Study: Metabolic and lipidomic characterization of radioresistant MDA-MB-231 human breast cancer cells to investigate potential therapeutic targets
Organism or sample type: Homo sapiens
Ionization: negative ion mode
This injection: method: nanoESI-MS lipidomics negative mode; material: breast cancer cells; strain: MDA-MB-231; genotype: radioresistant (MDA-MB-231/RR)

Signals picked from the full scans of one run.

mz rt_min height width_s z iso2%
550.9 0.02 4.5e3 4 - -
577.3 0.02 3.6e3 1 - -
549.7 0.02 4.2e3 4 - -
789.2 0.02 6.4e3 1 - -
757.6 0.02 3.5e3 1 - -
610.5 0.02 6.5e3 2 - -
568.0 0.02 5.7e3 6 - -
575.5 0.02 3.1e3 2 - -
596.4 0.03 6.2e3 1 - -
806.3 0.03 4.0e3 5 - -
834.7 0.03 3.3e3 4 - -
535.9 0.03 6.1e3 3 - -
595.0 0.03 6.9e3 5 - -
666.3 0.03 4.0e3 1 - -
550.3 0.03 3.7e3 1 - -
540.4 0.03 3.2e3 1 - -
613.1 0.03 4.9e3 2 - -
1090.4 0.03 3.1e3 8 1 -
610.0 0.03 7.7e3 7 - -
535.4 0.03 6.7e3 1 - -
1047.0 0.03 3.2e3 1 - -
863.6 0.04 5.2e3 3 - -
758.9 0.04 4.4e3 3 - -
611.5 0.04 4.2e3 2 - -
746.5 0.04 3.5e3 4 - -
509.3 0.04 3.5e3 1 - -
784.5 0.04 4.4e3 2 - -
1063.4 0.04 4.0e3 6 - -
766.6 0.04 3.5e3 1 1 -
549.1 0.04 3.2e3 3 - -
616.7 0.04 3.9e3 6 - -
534.2 0.04 4.2e3 6 - -
552.0 0.04 4.0e3 5 - -
633.2 0.04 3.5e3 6 - -
666.1 0.05 6.1e3 4 - -
595.5 0.05 4.0e3 1 - -
762.7 0.05 3.3e3 2 - -
718.6 0.05 7.1e3 2 - -
538.6 0.05 5.1e3 4 - -
806.4 0.05 4.1e3 7 - -
614.9 0.05 3.6e3 7 - -
639.7 0.05 3.3e3 4 - -
625.2 0.05 3.1e3 6 - -
1042.6 0.05 3.1e3 5 1 -
576.4 0.05 3.9e3 3 - -
557.9 0.05 3.5e3 4 - -
775.5 0.05 3.4e3 2 - -
791.4 0.05 3.2e3 3 - -
864.6 0.05 3.1e3 3 - -
784.0 0.05 5.3e3 4 - -
866.4 0.05 3.2e3 2 - -
600.5 0.05 3.2e3 2 - -
818.4 0.05 5.9e3 5 - -
761.8 0.05 5.0e3 5 - -
568.6 0.05 3.9e3 1 - -
1067.0 0.05 3.6e3 3 - -
804.4 0.05 3.1e3 5 - -
568.2 0.06 6.4e3 3 - -
1067.4 0.06 4.2e3 10 - -
774.4 0.06 3.3e3 8 - -
604.6 0.06 3.1e3 4 - -
589.5 0.06 2.9e3 3 - -
789.2 0.06 7.5e3 6 - -
718.6 0.06 6.7e3 2 - -
612.6 0.06 4.3e3 1 - -
750.6 0.06 4.3e3 4 - -
834.2 0.06 3.7e3 7 - -
608.3 0.06 6.9e3 2 - -
1066.0 0.06 4.2e3 4 - -
550.5 0.06 3.8e3 2 - -
534.8 0.06 6.9e3 2 - -
806.9 0.06 6.6e3 5 - -
758.3 0.06 4.4e3 4 - -
634.1 0.06 4.0e3 2 - -
1066.1 0.06 3.6e3 5 - -
776.5 0.06 3.6e3 7 - -
592.5 0.06 3.5e3 1 - -
887.6 0.06 5.7e3 4 - -
784.8 0.06 4.8e3 1 - -
766.5 0.06 4.7e3 4 - -
591.8 0.06 4.5e3 1 - -
631.3 0.06 3.4e3 3 - -
719.5 0.07 4.3e3 4 - -
810.1 0.07 4.0e3 4 - -
1014.6 0.07 3.4e3 7 - -
1056.1 0.07 3.1e3 10 - -
581.8 0.07 4.6e3 2 - -
557.6 0.07 3.6e3 4 - -
1069.5 0.07 3.6e3 14 - -
1043.8 0.07 3.3e3 1 1 -
1096.7 0.07 3.2e3 1 - -
569.4 0.07 3.0e3 2 - -
747.6 0.07 7.3e3 3 - -
631.8 0.07 4.4e3 3 - -
628.1 0.07 3.8e3 6 - -
1096.1 0.07 3.3e3 1 - -
532.9 0.07 3.0e3 8 - -
764.5 0.07 3.5e3 4 - -
604.7 0.07 3.4e3 6 - -
831.1 0.07 3.2e3 2 - -
759.4 0.07 5.8e3 5 - -
831.5 0.07 4.7e3 10 - -
807.1 0.08 5.3e3 2 - -
1042.4 0.08 3.9e3 14 - -
744.6 0.08 3.1e3 6 - -
1041.9 0.08 2.9e3 2 - -
595.1 0.08 6.7e3 8 - -
748.5 0.08 5.7e3 6 - -
606.3 0.08 4.5e3 8 - -
586.3 0.08 7.5e3 2 - -
616.3 0.08 7.2e3 1 - -
888.6 0.08 3.2e3 6 - -
596.4 0.09 8.0e3 2 - -
784.0 0.09 5.5e3 7 - -
577.6 0.09 4.6e3 1 - -
759.1 0.09 4.2e3 7 - -
863.9 0.09 3.4e3 4 - -
1042.9 0.09 3.1e3 1 - -
512.0 0.09 3.0e3 4 - -
613.0 0.09 6.6e3 9 - -
568.5 0.09 5.1e3 1 - -
549.9 0.09 4.4e3 7 - -
549.6 0.09 3.4e3 2 - -
560.6 0.09 6.1e3 9 - -
560.2 0.09 5.0e3 12 - -
666.4 0.09 3.8e3 2 - -
861.6 0.09 3.3e3 8 - -
759.9 0.09 7.8e3 9 - -
718.5 0.09 7.3e3 2 - -
886.6 0.09 7.0e3 6 - -
587.3 0.10 8.1e3 1 - -
747.5 0.10 7.8e3 4 - -
785.1 0.10 5.6e3 2 - -
567.1 0.10 5.5e3 12 - -
1066.7 0.10 3.9e3 3 - -
776.6 0.10 3.7e3 7 - -
775.4 0.10 3.1e3 4 - -
1037.9 0.10 3.1e3 6 1 -
538.9 0.10 6.1e3 10 - -
580.2 0.10 5.6e3 4 - -
593.2 0.10 5.2e3 4 - -
844.4 0.10 3.3e3 6 - -
583.7 0.10 7.4e3 9 - -
600.1 0.10 4.5e3 5 - -
1066.1 0.10 4.4e3 11 - -
864.5 0.10 3.2e3 8 - -
1038.5 0.10 3.0e3 9 - -
641.6 0.10 3.0e3 3 - -
582.6 0.10 7.5e3 6 - -
558.9 0.10 7.3e3 1 - -
789.0 0.10 6.3e3 1 - -
552.2 0.10 4.6e3 4 - -
540.2 0.10 4.2e3 6 - -
536.5 0.10 7.0e3 3 - -
618.1 0.10 3.4e3 6 - -
818.8 0.10 3.1e3 1 - -
576.0 0.11 5.0e3 6 - -
510.8 0.11 4.4e3 3 - -
551.3 0.11 4.1e3 4 - -
863.5 0.11 3.9e3 2 - -
1069.2 0.11 3.0e3 4 - -
807.0 0.11 6.9e3 4 - -
762.6 0.11 3.7e3 1 - -
1058.0 0.11 2.9e3 5 - -
538.0 0.11 5.1e3 10 - -
806.3 0.11 4.1e3 6 - -
1041.3 0.11 3.4e3 5 - -
1063.9 0.11 3.3e3 3 - -
534.3 0.11 4.4e3 7 - -
834.3 0.11 4.2e3 6 - -
598.0 0.11 4.1e3 9 - -
631.8 0.11 3.3e3 3 - -
623.1 0.11 3.2e3 7 - -
835.0 0.11 3.0e3 4 - -
577.6 0.12 5.4e3 2 - -
591.2 0.12 4.1e3 6 - -
599.7 0.12 3.9e3 2 - -
750.6 0.12 3.9e3 5 - -
1061.4 0.12 3.6e3 5 - -
550.6 0.12 3.0e3 3 - -
510.0 0.12 2.9e3 3 - -
608.6 0.12 7.1e3 5 - -
719.5 0.12 5.0e3 8 - -
632.9 0.12 3.9e3 4 - -
595.9 0.12 6.2e3 1 - -
781.9 0.12 3.1e3 1 - -
1015.5 0.12 3.1e3 2 - -
764.4 0.12 3.1e3 4 - -
537.7 0.12 5.6e3 3 - -
748.5 0.12 5.6e3 6 - -
576.0 0.12 4.9e3 7 - -
1068.5 0.12 4.2e3 6 - -
766.6 0.12 4.0e3 2 1 -
638.1 0.12 3.6e3 3 - -
775.5 0.12 3.6e3 5 - -
1038.8 0.12 3.2e3 5 - -
1061.9 0.12 3.1e3 7 - -
592.2 0.12 7.4e3 6 - -
606.9 0.12 5.8e3 13 - -
1088.6 0.12 3.3e3 4 - -
